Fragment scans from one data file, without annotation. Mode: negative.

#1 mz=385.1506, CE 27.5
179.1070 100
223.0972 52
161.0964 26
59.0125 23
71.0124 21
89.0232 18
135.1169 18
113.0233 15
101.0232 11
203.1072 10
119.0341 7
85.0281 6
180.1100 6
265.1085 5

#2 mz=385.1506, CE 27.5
179.1069 100
223.0970 55
59.0125 36
161.0963 35
71.0125 24
89.0232 21
135.1170 18
203.1073 15
113.0233 13
101.0233 12
180.1105 6
224.0998 5
85.0282 5
119.0338 5
133.1011 5
221.1173 5
179.0553 4

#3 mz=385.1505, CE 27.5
179.1070 100
223.0971 56
59.0125 21
135.1170 19
161.0962 17
203.1071 14
71.0126 14
89.0231 13
113.0234 12
101.0234 7
180.1104 6
119.0338 5
85.0283 5
265.1083 4
159.1170 4

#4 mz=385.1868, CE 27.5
59.0125 100
89.0232 77
71.0126 68
101.0232 36
119.0339 30
113.0234 26
85.0283 14
153.0912 13
205.1229 12
179.0555 10
161.0444 6
72.9918 6
143.0340 5
58.0047 5
73.0282 4
95.0127 4

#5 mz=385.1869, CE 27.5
59.0125 100
89.0232 94
71.0125 82
101.0232 48
119.0339 37
179.1070 37
113.0234 32
223.0970 22
85.0283 20
205.1225 14
153.0911 13
385.1876 13
179.0553 12
161.0964 8
161.0446 8
72.9918 7
143.0343 7
95.0125 6
58.0047 6
73.0282 5
135.1170 5
83.0124 5
203.1068 4
223.1310 4

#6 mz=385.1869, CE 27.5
385.1868 100
59.0125 88
89.0232 55
205.1228 54
71.0125 53
101.0233 31
119.0339 28
113.0232 21
85.0282 10
161.1326 6
179.0557 6
72.9918 4
58.0047 4
206.1263 4

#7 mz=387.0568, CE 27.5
111.0076 100
173.0084 54
154.9977 17
85.0282 12
191.0189 6
129.0181 5

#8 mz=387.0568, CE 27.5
111.0076 100
173.0083 67
154.9977 19
191.0191 16
85.0282 15
151.0390 8
129.0183 4
123.0442 4

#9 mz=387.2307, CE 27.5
69.2210 100
69.2253 97
59.0126 27
51.0606 25
122.6497 24
200.9177 24

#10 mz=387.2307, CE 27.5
69.6647 100
71.0126 37
59.0126 31
128.7282 23
132.4023 21
138.6911 20
87.9573 18
64.4557 18
98.1975 18

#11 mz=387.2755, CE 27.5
59.0126 100
328.2856 38
70.0284 11

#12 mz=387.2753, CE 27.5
59.0125 100
245.1715 16
215.1949 15
236.7474 13

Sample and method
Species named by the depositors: Polygonatum cyrtonema
Mass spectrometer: Q Exactive
Dataset: Reference metabolome of Polygonatum cyrtonema, several tissues, redundant spectra removed
